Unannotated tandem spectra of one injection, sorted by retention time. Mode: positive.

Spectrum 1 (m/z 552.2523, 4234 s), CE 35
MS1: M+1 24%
477.221(8), 423.299(7), 405.309(100)

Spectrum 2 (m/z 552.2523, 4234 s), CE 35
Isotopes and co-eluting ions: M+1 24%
477.358(8), 423.137(11), 406.309(31), 405.309(100)

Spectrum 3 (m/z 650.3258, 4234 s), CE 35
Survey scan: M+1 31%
632.419(4), 575.519(11), 521.272(100), 504.351(5), 446.077(6), 418.400(18), 401.323(11), 375.208(71), 341.406(12), 329.161(11), 317.105(8), 273.879(6), 225.204(13)

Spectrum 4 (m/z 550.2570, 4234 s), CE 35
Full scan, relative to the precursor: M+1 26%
475.346(8), 421.207(9), 403.284(100)

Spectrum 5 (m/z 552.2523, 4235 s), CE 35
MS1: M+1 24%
479.493(8), 425.173(7), 424.172(11), 407.355(90), 406.398(100), 405.354(36)

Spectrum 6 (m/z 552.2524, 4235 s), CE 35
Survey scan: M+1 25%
477.209(8), 423.281(7), 405.273(100)

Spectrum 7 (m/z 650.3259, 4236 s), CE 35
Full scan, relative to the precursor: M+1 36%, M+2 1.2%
575.455(12), 521.255(100), 504.367(7), 418.143(19), 401.267(8), 375.206(73), 341.253(14), 329.193(12), 317.086(7), 225.130(12)

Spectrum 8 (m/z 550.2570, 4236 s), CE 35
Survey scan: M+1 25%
475.271(8), 421.330(6), 403.293(100)

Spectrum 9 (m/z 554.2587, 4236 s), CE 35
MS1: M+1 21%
479.332(11), 478.278(5), 425.265(8), 424.168(8), 407.353(100), 406.277(81), 405.337(36)

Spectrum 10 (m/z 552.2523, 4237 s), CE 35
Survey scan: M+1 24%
477.358(8), 423.117(8), 405.253(100)

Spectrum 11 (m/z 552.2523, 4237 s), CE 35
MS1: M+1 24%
477.302(8), 423.097(11), 406.319(30), 405.297(100)

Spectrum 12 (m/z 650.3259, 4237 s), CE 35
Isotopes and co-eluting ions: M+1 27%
632.429(5), 575.366(10), 521.309(100), 504.442(6), 446.290(5), 418.336(19), 401.370(11), 375.236(88), 341.219(18), 329.233(14), 317.205(8), 274.244(4), 225.070(12)

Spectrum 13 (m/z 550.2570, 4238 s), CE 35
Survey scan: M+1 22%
475.276(8), 421.234(7), 403.313(100)

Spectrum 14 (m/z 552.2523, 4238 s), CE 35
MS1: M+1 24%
536.372(4), 479.302(10), 478.386(7), 425.182(8), 424.245(10), 407.292(100), 406.296(94), 405.309(42)

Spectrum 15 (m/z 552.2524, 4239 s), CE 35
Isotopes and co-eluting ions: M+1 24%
477.410(7), 423.341(7), 405.285(100)

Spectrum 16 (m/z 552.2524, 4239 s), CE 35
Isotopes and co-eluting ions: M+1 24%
477.298(8), 423.133(11), 406.319(33), 405.321(100)

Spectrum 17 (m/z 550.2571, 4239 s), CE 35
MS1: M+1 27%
475.352(9), 421.204(7), 403.290(100)

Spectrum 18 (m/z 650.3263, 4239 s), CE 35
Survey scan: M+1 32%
632.530(5), 631.487(5), 575.334(13), 521.451(100), 520.833(43), 504.419(8), 503.534(5), 418.249(23), 401.258(11), 383.241(5), 375.242(86), 373.327(6), 341.205(20), 333.279(4), 329.273(12), 317.162(9), 311.108(5), 274.167(4), 225.126(12)

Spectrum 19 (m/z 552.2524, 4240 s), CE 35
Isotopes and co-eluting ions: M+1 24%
479.415(10), 478.441(7), 425.194(10), 424.256(8), 407.304(100), 406.350(89), 405.371(44)

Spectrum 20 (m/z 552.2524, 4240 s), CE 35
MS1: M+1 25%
477.267(9), 423.249(6), 405.287(100)

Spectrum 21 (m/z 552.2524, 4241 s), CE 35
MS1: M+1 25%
477.285(8), 423.163(11), 406.301(33), 405.317(100)

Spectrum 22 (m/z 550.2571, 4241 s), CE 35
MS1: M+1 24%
475.311(8), 421.304(7), 403.305(100)

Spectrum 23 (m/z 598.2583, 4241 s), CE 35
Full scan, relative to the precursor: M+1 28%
566.326(100), 491.242(9)

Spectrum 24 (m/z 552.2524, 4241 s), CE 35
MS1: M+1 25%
479.444(9), 478.530(6), 425.139(8), 424.247(8), 423.215(6), 407.319(100), 406.363(73), 405.318(39)

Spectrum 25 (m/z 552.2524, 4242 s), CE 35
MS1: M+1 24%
477.328(8), 423.166(8), 405.293(100)

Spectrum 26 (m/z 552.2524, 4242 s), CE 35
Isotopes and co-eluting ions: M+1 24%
477.298(8), 423.162(12), 406.392(41), 405.299(100)

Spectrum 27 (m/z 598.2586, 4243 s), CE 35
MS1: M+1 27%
566.313(100), 491.244(9)

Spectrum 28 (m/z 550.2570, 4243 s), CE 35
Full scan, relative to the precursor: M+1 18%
475.285(8), 421.264(8), 403.291(100)

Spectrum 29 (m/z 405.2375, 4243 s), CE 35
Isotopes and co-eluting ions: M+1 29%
388.394(68), 387.286(100), 370.288(23), 369.278(39), 360.345(5), 359.292(13), 342.240(7), 341.249(4), 276.237(9), 259.234(7), 258.202(6), 242.306(7), 225.069(23), 217.020(9), 193.199(5), 192.163(4), 129.947(5)

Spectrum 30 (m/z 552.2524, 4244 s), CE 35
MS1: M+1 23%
477.225(9), 423.176(6), 405.242(100)

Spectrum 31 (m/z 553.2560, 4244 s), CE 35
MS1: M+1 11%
477.262(9), 423.099(11), 406.297(42), 405.308(100)

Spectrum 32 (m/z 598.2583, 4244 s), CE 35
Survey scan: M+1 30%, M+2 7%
566.341(100), 491.340(9)

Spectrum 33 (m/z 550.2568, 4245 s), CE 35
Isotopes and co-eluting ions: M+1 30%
475.364(9), 421.147(8), 403.284(100)

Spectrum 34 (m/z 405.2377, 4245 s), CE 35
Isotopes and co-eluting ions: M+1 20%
388.269(68), 387.299(100), 377.355(5), 370.380(20), 369.281(41), 360.359(5), 359.245(15), 342.292(7), 341.271(5), 300.298(5), 276.229(6), 259.163(8), 258.175(7), 242.257(6), 225.112(23), 217.057(9), 196.145(4), 193.146(4), 129.979(6)

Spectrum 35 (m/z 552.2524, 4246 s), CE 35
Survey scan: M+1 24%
477.282(9), 423.115(9), 405.308(100)

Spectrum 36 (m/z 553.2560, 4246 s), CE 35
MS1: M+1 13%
477.257(8), 423.146(12), 406.285(34), 405.297(100)

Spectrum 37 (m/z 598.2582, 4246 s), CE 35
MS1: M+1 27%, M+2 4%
566.334(100), 491.243(10)

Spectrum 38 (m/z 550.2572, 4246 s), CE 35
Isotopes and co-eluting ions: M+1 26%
475.310(10), 421.119(9), 403.318(100)

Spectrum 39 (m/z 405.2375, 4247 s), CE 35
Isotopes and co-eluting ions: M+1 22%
388.388(67), 387.282(100), 377.394(4), 370.233(24), 369.253(43), 360.229(4), 359.299(12), 342.275(7), 300.283(5), 276.273(7), 259.193(9), 258.227(5), 242.186(6), 225.081(25), 217.091(11), 129.936(6)

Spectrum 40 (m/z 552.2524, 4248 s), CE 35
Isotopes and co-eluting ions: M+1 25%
534.379(5), 478.398(5), 477.269(10), 423.156(12), 406.291(43), 405.317(100)

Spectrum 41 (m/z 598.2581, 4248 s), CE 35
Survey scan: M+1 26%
566.317(100), 491.370(9)

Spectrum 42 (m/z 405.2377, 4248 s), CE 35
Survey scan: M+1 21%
388.251(70), 387.328(100), 377.371(7), 370.300(24), 369.310(41), 360.346(4), 359.294(14), 342.321(7), 341.251(6), 276.287(10), 259.227(8), 258.243(7), 225.051(25), 217.044(8), 195.943(5), 193.182(5)

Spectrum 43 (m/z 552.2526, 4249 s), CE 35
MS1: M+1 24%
477.384(11), 423.171(8), 405.277(100)

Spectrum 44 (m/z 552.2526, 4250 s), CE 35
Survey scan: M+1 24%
534.344(5), 477.287(10), 423.213(10), 406.304(33), 405.302(100)

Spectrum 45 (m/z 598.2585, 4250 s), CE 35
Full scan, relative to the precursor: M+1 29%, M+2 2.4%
566.336(100), 491.221(8)

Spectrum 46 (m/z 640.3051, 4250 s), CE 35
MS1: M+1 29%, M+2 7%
405.259(100)

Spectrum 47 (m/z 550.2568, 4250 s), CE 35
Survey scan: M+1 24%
532.400(6), 475.375(11), 421.288(7), 403.292(100)

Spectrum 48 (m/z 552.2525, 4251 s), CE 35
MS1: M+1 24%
534.390(5), 477.310(12), 423.295(7), 405.271(100)

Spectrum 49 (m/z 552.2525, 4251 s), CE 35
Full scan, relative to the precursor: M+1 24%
534.332(7), 478.362(6), 477.285(12), 423.168(10), 406.299(43), 405.238(100)

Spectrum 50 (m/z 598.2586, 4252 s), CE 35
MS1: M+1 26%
566.310(100), 523.378(4), 491.297(9)

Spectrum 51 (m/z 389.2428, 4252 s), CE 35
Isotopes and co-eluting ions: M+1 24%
372.131(37), 260.124(13), 184.002(31), 158.986(100), 141.961(17), 129.963(25), 113.918(4)

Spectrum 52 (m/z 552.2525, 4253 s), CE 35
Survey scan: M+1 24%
534.268(5), 477.259(12), 423.200(9), 405.269(100)

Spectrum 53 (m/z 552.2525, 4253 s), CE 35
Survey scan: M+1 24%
534.331(7), 478.365(5), 477.266(13), 423.166(11), 406.303(35), 405.292(100)

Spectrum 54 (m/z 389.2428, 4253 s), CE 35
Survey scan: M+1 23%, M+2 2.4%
372.399(19), 260.247(6), 184.107(31), 158.984(100), 141.988(15), 129.955(25)

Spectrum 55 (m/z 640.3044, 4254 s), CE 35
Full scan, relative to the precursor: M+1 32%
405.265(100)

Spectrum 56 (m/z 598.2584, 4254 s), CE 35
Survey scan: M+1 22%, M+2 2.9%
566.324(100), 523.429(6), 491.239(10)

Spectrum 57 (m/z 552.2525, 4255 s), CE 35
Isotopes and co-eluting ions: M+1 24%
534.342(7), 477.237(14), 423.274(8), 405.278(100)

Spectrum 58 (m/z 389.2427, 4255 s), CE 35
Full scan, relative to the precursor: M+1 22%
372.406(17), 184.116(30), 158.992(100), 141.991(15), 130.036(22)

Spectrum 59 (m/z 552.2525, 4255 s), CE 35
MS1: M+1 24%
534.361(8), 477.237(14), 423.152(11), 406.281(25), 405.308(100)

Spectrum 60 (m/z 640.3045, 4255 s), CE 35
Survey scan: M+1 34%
405.237(100)

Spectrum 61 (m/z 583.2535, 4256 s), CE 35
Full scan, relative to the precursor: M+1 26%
568.377(13), 567.384(12), 566.445(10), 565.396(27), 555.349(18), 539.426(13), 521.412(6), 511.394(9), 510.344(10), 509.408(7), 508.796(6), 404.289(6), 403.321(15), 402.266(100), 384.261(6), 374.374(6), 366.256(7), 356.289(5), 342.253(6), 304.192(16), 280.221(9)

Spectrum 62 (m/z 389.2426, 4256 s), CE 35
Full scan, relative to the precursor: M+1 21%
372.297(16), 184.011(28), 158.991(100), 141.990(15), 129.972(25), 113.978(4)

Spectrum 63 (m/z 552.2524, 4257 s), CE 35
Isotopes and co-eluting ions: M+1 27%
534.373(10), 478.314(6), 477.279(15), 423.179(11), 406.322(32), 405.281(100)

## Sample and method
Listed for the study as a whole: Petroselinum crispum, blank sample
Acquired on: LTQ-FT (Thermo Fisher Scientific)
This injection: cultivar: Paramount; treatment: cultivation shelf grown, 34S labeled; organism: Petroselinum crispum; tissue: root
Data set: LC-MS analysis of parsley
